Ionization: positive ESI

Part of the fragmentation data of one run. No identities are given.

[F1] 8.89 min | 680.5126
> 89.0594 = 7
> 115.1101 = 3
> 137.1086 = 3
> 143.1136 = 4
> 159.1365 = 3
> 166.1282 = 9
> 173.1485 = 6
> 175.1338 = 4
> 189.0989 = 6
> 193.1141 = 3
> 292.8464 = 4
> 297.2775 = 4
> 397.3738 = 3
> 401.2322 = 4
> 409.3508 = 4
> 444.2518 = 3
> 447.2969 = 3
> 460.7985 = 3
> 594.4636 = 6
> 611.0366 = 3
> 616.5258 = 3
> 655.0999 = 3
> 677.4698 = 12
> 677.4893 = 11
> 677.5351 = 7
> 678.0459 = 3
> 678.4974 = 9
> 680.5146 = 100

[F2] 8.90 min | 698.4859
> 137.1053 = 4
> 149.1051 = 4
> 165.1258 = 4
> 175.1356 = 5
> 185.1519 = 4
> 213.2315 = 4
> 253.2909 = 4
> 305.1713 = 4
> 323.0791 = 4
> 402.7413 = 5
> 420.3911 = 4
> 471.3324 = 5
> 486.3467 = 4
> 625.4241 = 6
> 650.2824 = 4
> 657.3854 = 4
> 679.4592 = 4
> 683.9683 = 4
> 694.5797 = 4
> 694.9899 = 4
> 695.4613 = 4
> 695.4902 = 4
> 695.5656 = 5
> 696.0049 = 4
> 696.4064 = 4
> 696.5069 = 48
> 696.5892 = 4
> 698.4855 = 100

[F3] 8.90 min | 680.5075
> 108.0853 = 9
> 115.1134 = 9
> 117.0894 = 10
> 123.0369 = 5
> 153.1624 = 4
> 175.1149 = 6
> 175.1346 = 6
> 208.2023 = 5
> 233.1611 = 4
> 234.1751 = 4
> 243.2035 = 5
> 257.1447 = 4
> 270.1511 = 5
> 285.1969 = 6
> 351.2326 = 5
> 360.3374 = 4
> 365.1680 = 6
> 411.3694 = 4
> 429.2581 = 7
> 467.3001 = 6
> 475.2821 = 5
> 521.3222 = 6
> 612.4179 = 5
> 620.6821 = 4
> 677.4793 = 31
> 678.4386 = 5
> 678.5354 = 7
> 680.5157 = 100

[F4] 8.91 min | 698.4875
> 83.0872 = 2
> 108.0835 = 5
> 117.0903 = 3
> 135.1160 = 3
> 153.1246 = 2
> 175.1306 = 4
> 223.1734 = 2
> 243.1755 = 3
> 249.2200 = 3
> 263.1270 = 3
> 268.2625 = 3
> 280.2659 = 2
> 331.7367 = 3
> 385.2401 = 2
> 417.2188 = 3
> 447.2907 = 2
> 470.3159 = 2
> 477.2970 = 3
> 519.8370 = 2
> 525.8488 = 3
> 555.2752 = 2
> 652.9255 = 3
> 679.4271 = 3
> 694.5638 = 4
> 695.5217 = 8
> 696.4205 = 5
> 696.5155 = 29
> 698.4874 = 100

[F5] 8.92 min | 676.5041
> 115.1111 = 57
> 116.1143 = 20
> 117.0929 = 98
> 166.1222 = 19
> 173.1560 = 100
> 174.1472 = 23
> 175.1315 = 22
> 176.1333 = 26
> 188.1402 = 18
> 204.1550 = 20
> 209.1276 = 18
> 233.1736 = 54
> 234.1770 = 17
> 244.1572 = 20
> 292.2046 = 19
> 369.3129 = 20
> 423.2878 = 19
> 427.3565 = 18
> 672.7983 = 33
> 673.1311 = 35
> 673.3524 = 19
> 673.4271 = 34
> 673.5021 = 41
> 673.6449 = 19
> 673.9771 = 20
> 674.4946 = 87
> 674.5452 = 26
> 674.9782 = 44

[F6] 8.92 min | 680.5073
> 83.0874 = 3
> 89.0586 = 4
> 108.0872 = 3
> 115.1181 = 4
> 117.0895 = 13
> 173.1504 = 5
> 175.1296 = 6
> 176.1354 = 4
> 184.0848 = 3
> 235.1015 = 3
> 273.1960 = 3
> 312.7751 = 3
> 350.7159 = 3
> 368.3336 = 4
> 370.8180 = 4
> 390.3295 = 3
> 401.2619 = 4
> 505.3344 = 4
> 521.3120 = 4
> 541.3481 = 3
> 624.0873 = 3
> 624.7424 = 3
> 676.7830 = 3
> 677.4717 = 17
> 677.5348 = 4
> 678.4285 = 5
> 678.4731 = 7
> 680.5122 = 100

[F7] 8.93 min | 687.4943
> 81.0329 = 20
> 99.0797 = 17
> 101.0941 = 17
> 115.1110 = 46
> 117.0886 = 21
> 137.1056 = 17
> 173.1544 = 73
> 175.1332 = 26
> 185.1351 = 32
> 214.1548 = 100
> 231.1982 = 17
> 233.1759 = 14
> 243.1777 = 55
> 272.1963 = 66
> 273.6975 = 10
> 289.2350 = 14
> 291.2182 = 12
> 301.2329 = 18
> 401.2221 = 11
> 429.2676 = 16
> 447.2937 = 14
> 486.3515 = 15
> 503.3584 = 14
> 684.5437 = 18
> 685.4601 = 11
> 685.5198 = 61
> 685.6003 = 12
> 687.5031 = 31

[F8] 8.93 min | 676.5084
> 108.0860 = 26
> 115.1113 = 31
> 117.0920 = 71
> 157.1229 = 19
> 173.1512 = 47
> 174.1455 = 22
> 175.1313 = 54
> 176.1337 = 15
> 195.1438 = 20
> 232.1827 = 15
> 233.1779 = 48
> 234.1761 = 17
> 255.2740 = 17
> 283.2525 = 18
> 291.2191 = 20
> 310.3099 = 18
> 365.2594 = 16
> 415.2123 = 17
> 581.4135 = 20
> 621.3982 = 29
> 653.2883 = 16
> 672.7933 = 41
> 673.4507 = 38
> 673.5013 = 20
> 674.4395 = 18
> 674.4993 = 100
> 675.0034 = 76
> 676.5012 = 17

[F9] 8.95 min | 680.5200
> 101.0959 = 6
> 115.0730 = 7
> 115.1092 = 12
> 117.0907 = 21
> 149.1356 = 4
> 173.1528 = 10
> 175.1351 = 13
> 183.2171 = 3
> 203.1637 = 3
> 233.1785 = 3
> 243.1813 = 4
> 259.2013 = 3
> 291.2102 = 3
> 368.3233 = 3
> 371.3499 = 4
> 401.0323 = 3
> 401.2240 = 3
> 410.2527 = 3
> 422.2743 = 3
> 438.8157 = 4
> 517.3622 = 3
> 611.4044 = 3
> 617.5022 = 3
> 641.5544 = 3
> 677.4814 = 17
> 677.5399 = 7
> 678.4688 = 4
> 680.5120 = 100

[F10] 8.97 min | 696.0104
> 115.1134 = 47
> 117.0929 = 70
> 130.0960 = 40
> 173.1535 = 65
> 213.1065 = 37
> 214.1355 = 40
> 227.1414 = 35
> 272.1998 = 68
> 330.2434 = 48
> 338.2061 = 35
> 359.2521 = 35
> 369.3750 = 54
> 403.2528 = 35
> 405.9254 = 35
> 411.2580 = 44
> 416.2514 = 36
> 417.2542 = 37
> 543.9346 = 34
> 619.4039 = 64
> 692.4467 = 49
> 693.4796 = 60
> 693.5281 = 75
> 693.5663 = 78
> 694.1475 = 61
> 696.0043 = 100

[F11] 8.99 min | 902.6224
> 118.0932 = 7
> 137.1074 = 13
> 143.1059 = 9
> 159.1426 = 7
> 163.1142 = 7
> 169.1938 = 7
> 175.1329 = 15
> 176.1171 = 7
> 192.1382 = 7
> 215.1562 = 12
> 302.2041 = 15
> 308.0446 = 7
> 385.0971 = 8
> 389.2746 = 7
> 412.3087 = 8
> 493.2832 = 10
> 577.8316 = 7
> 675.9693 = 7
> 735.6795 = 9
> 763.6125 = 7
> 795.5529 = 13
> 817.8287 = 7
> 819.0347 = 13
> 898.4805 = 10
> 898.6795 = 7
> 899.6678 = 20
> 900.6326 = 13
> 902.6193 = 100

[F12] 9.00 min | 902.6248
> 82.9463 = 3
> 99.0775 = 3
> 115.0767 = 4
> 122.0370 = 3
> 135.1179 = 3
> 147.0042 = 3
> 188.1183 = 5
> 275.1848 = 3
> 304.1162 = 3
> 370.2459 = 4
> 389.2514 = 7
> 389.7804 = 5
> 519.4332 = 4
> 561.3420 = 4
> 564.6039 = 4
> 568.4307 = 3
> 572.9084 = 4
> 574.9024 = 4
> 582.4466 = 4
> 657.5057 = 4
> 685.4849 = 5
> 815.0844 = 5
> 899.6094 = 9
> 899.7348 = 4
> 900.1296 = 10
> 900.5599 = 3
> 900.6505 = 7
> 902.6262 = 100
